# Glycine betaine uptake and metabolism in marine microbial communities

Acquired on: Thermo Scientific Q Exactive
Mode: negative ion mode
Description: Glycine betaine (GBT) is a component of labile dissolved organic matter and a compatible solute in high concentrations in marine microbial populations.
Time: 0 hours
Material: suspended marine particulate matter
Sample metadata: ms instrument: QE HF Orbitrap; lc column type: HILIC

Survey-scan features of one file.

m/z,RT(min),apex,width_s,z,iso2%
174.078,0.61,2.9e5,6,-,-
121.040,0.61,2.7e5,8,-,-
161.046,0.61,2.4e5,14,-,-
196.062,0.61,2.2e5,8,-,-
173.046,0.61,2.1e5,10,-,-
119.024,0.61,1.6e5,10,-,-
243.100,0.61,1.6e5,8,-,-
228.089,0.61,1.6e5,11,-,-
199.073,0.61,1.3e5,9,-,-
93.008,0.63,3.1e5,4,-,-
61.027,0.63,3.1e5,9,-,-
227.201,0.63,1.4e5,9,-,-
102.055,0.63,1.1e5,11,-,-
141.000,0.64,1.4e5,19,-,-
137.035,0.64,1.2e5,12,-,-
122.966,0.68,1.2e5,13,-,-
61.017,0.69,3.6e5,12,-,-
60.979,0.69,2.3e5,11,-,-
162.959,0.69,1.6e5,24,-,-
325.184,0.69,1.1e5,9,-,-
147.067,0.72,5.9e5,5,-,-
210.078,0.72,2.8e5,16,-,-
227.976,0.72,2.3e5,9,-,-
239.106,0.72,2.1e5,28,-,-
95.979,0.72,1.2e5,8,-,-
61.998,0.74,2.1e5,8,-,-
227.972,0.75,1.8e5,7,-,-
117.091,0.75,1.1e5,9,-,-
61.017,0.80,8.0e5,15,-,-
99.019,0.82,4.7e5,7,-,-
100.003,0.82,2.3e5,35,-,-
100.039,0.83,4.1e5,39,-,-
214.080,0.83,3.2e5,13,-,-
136.891,0.83,1.5e5,29,-,-
60.869,0.85,5.2e5,14,-,-
210.059,0.85,5.2e5,17,-,-
89.023,0.85,1.1e5,7,-,-
110.024,0.85,7.9e4,5,-,-
186.078,0.86,9.0e5,5,-,-
111.055,0.86,8.8e5,6,-,-
122.035,0.86,8.8e5,4,-,-
95.024,0.86,8.5e5,5,-,-
118.040,0.86,8.5e5,4,-,-
134.035,0.86,8.2e5,4,-,-
123.055,0.86,8.1e5,6,-,-
124.051,0.86,7.8e5,6,-,-
177.077,0.86,7.3e5,5,-,-
162.066,0.86,6.6e5,4,-,-
90.009,0.86,6.4e5,5,-,-
173.082,0.86,6.3e5,5,-,-
65.997,0.86,6.2e5,10,-,-
138.066,0.86,6.1e5,6,-,-
198.078,0.86,6.1e5,5,-,-
189.078,0.86,5.5e5,5,-,-
146.071,0.86,5.4e5,5,-,-
175.062,0.86,5.4e5,5,-,-
116.024,0.86,5.2e5,5,-,-
149.046,0.86,5.2e5,5,-,-
172.062,0.86,5.1e5,5,-,-
108.056,0.86,5.0e5,5,-,-
144.056,0.86,4.9e5,5,-,-
135.067,0.86,4.6e5,7,-,-
61.003,0.86,4.6e5,14,-,-
93.008,0.86,4.3e5,5,-,-
187.062,0.86,4.2e5,5,-,-
161.082,0.86,3.9e5,6,-,-
190.073,0.86,3.7e5,6,-,-
191.093,0.86,3.5e5,8,-,-
97.040,0.86,3.5e5,6,-,-
61.027,0.86,3.4e5,23,-,-
202.073,0.86,3.4e5,4,-,-
225.089,0.86,3.3e5,4,-,-
119.060,0.86,3.2e5,19,-,-
121.040,0.86,3.2e5,6,-,-
135.055,0.86,3.0e5,6,-,-
158.046,0.86,2.8e5,4,-,-
173.046,0.86,2.8e5,4,-,-
216.089,0.86,2.7e5,23,-,-
165.077,0.86,2.7e5,23,-,-
183.067,0.86,2.6e5,20,-,-
160.051,0.86,2.6e5,4,-,-
111.019,0.86,2.6e5,19,-,-
146.035,0.86,2.5e5,19,-,-
125.035,0.86,2.4e5,23,-,-
135.030,0.86,2.4e5,5,-,-
137.035,0.86,2.3e5,10,-,-
113.034,0.86,2.1e5,9,-,-
133.040,0.86,2.0e5,19,-,-
122.966,0.86,1.4e5,63,-,-
164.082,0.86,1.4e5,15,-,-
178.902,0.86,1.2e5,26,-,-
88.003,0.88,1.7e5,34,-,-
119.024,0.88,1.6e5,8,-,-
243.100,0.88,1.6e5,14,-,-
112.985,0.88,1.0e5,12,-,-
239.113,0.88,7.5e4,9,-,-
60.974,0.93,1.5e5,8,-,-
115.003,0.93,1.1e5,14,-,-
311.169,0.94,1.5e5,59,-,-
336.327,0.94,1.1e5,19,-,-
141.000,0.96,1.8e5,16,-,-
134.071,0.97,3.0e5,5,-,-
160.062,0.97,2.9e5,12,-,-
152.046,0.97,1.5e5,7,-,-
227.963,0.99,2.0e5,17,-,-
61.009,0.99,1.8e5,6,-,-
161.046,1.00,2.7e5,12,-,-
160.051,1.00,2.4e5,13,-,-
173.046,1.00,1.9e5,12,-,-
109.051,1.00,1.6e5,10,-,-
158.046,1.00,1.6e5,11,-,-
148.062,1.00,1.3e5,13,-,-
94.040,1.00,9.9e4,10,-,-
61.037,1.02,1.7e5,9,-,-
281.249,1.02,1.3e5,19,-,-
61.999,1.05,1.8e5,7,-,-
147.030,1.05,1.1e5,4,-,-
136.051,1.07,8.2e5,11,-,-
163.062,1.07,8.1e5,12,-,-
68.013,1.07,7.6e5,12,-,-
123.055,1.07,7.4e5,11,-,-
134.035,1.07,6.9e5,6,-,-
110.035,1.07,6.5e5,5,-,-
111.055,1.07,6.2e5,6,-,-
138.066,1.07,5.0e5,5,-,-
150.066,1.07,4.9e5,16,-,-
122.035,1.07,4.8e5,12,-,-
134.071,1.07,3.5e5,7,-,-
108.019,1.07,3.3e5,8,-,-
104.024,1.07,2.5e5,10,-,-
69.008,1.07,1.8e5,13,-,-
188.057,1.07,1.6e5,9,-,-
94.029,1.07,1.4e5,10,-,-
84.019,1.07,1.3e5,17,-,-
135.030,1.07,1.2e5,10,-,-
176.082,1.07,1.0e5,9,-,-
127.050,1.07,8.4e4,8,-,-
147.067,1.08,6.0e5,6,-,-
66.008,1.08,5.1e5,8,-,-
162.066,1.08,4.4e5,12,-,-
67.029,1.08,4.1e5,19,-,-
96.055,1.08,4.1e5,6,-,-
76.987,1.08,2.8e5,8,-,-
157.051,1.10,7.8e5,12,-,-
159.067,1.10,7.4e5,6,-,-
213.089,1.10,3.2e5,8,-,-
185.082,1.10,2.9e5,12,-,-
225.089,1.10,2.3e5,13,-,-
156.056,1.10,2.2e5,14,-,-
210.078,1.10,2.2e5,23,-,-
202.073,1.10,2.0e5,14,-,-
204.089,1.10,1.7e5,10,-,-
237.089,1.10,1.4e5,12,-,-
325.185,1.10,1.0e5,10,-,-
239.140,1.10,1.0e5,7,-,-
294.179,1.10,8.6e4,9,-,-
123.066,1.11,3.7e5,5,-,-
63.999,1.15,1.9e5,7,-,-
146.024,1.15,1.2e5,10,-,-
117.091,1.15,1.1e5,7,-,-
115.002,1.15,1.0e5,7,-,-
239.113,1.15,9.5e4,5,-,-
256.236,1.16,3.2e5,62,-,-
227.958,1.16,1.9e5,17,-,-
228.932,1.19,2.1e5,27,-,-
214.077,1.22,1.2e5,8,-,-
60.869,1.24,5.8e5,23,-,-
325.184,1.25,9.5e4,7,-,-
284.268,1.27,3.5e5,71,-,-
162.959,1.27,2.3e5,22,-,-
133.051,1.30,5.8e5,4,-,-
61.017,1.30,4.0e5,11,-,-
239.106,1.30,1.4e5,19,-,-
227.953,1.33,2.0e5,14,-,-
560.876,1.33,1.6e5,27,-,-
239.140,1.33,1.2e5,22,-,-
164.082,1.33,1.0e5,14,-,-
92.049,1.35,1.7e5,70,-,-
128.034,1.35,1.2e5,23,-,-
121.051,1.38,6.9e5,6,-,-
130.040,1.38,6.4e5,6,-,-
96.056,1.38,2.8e5,5,-,-
202.073,1.38,2.2e5,7,-,-
123.067,1.38,2.1e5,7,-,-
161.082,1.38,1.5e5,7,-,-
120.056,1.40,7.5e5,6,-,-
105.045,1.40,7.0e5,6,-,-
60.869,1.40,6.7e5,8,-,-
107.043,1.40,6.3e5,6,-,-
171.067,1.40,5.6e5,6,-,-
133.051,1.40,4.8e5,6,-,-
131.035,1.40,4.7e5,6,-,-
118.040,1.40,4.3e5,6,-,-
200.094,1.40,1.7e5,7,-,-
188.939,1.40,1.7e5,49,-,-
187.062,1.40,1.5e5,7,-,-
89.013,1.40,1.3e5,7,-,-
148.062,1.40,1.1e5,7,-,-
60.979,1.41,2.3e5,31,-,-
87.019,1.41,1.2e5,44,-,-
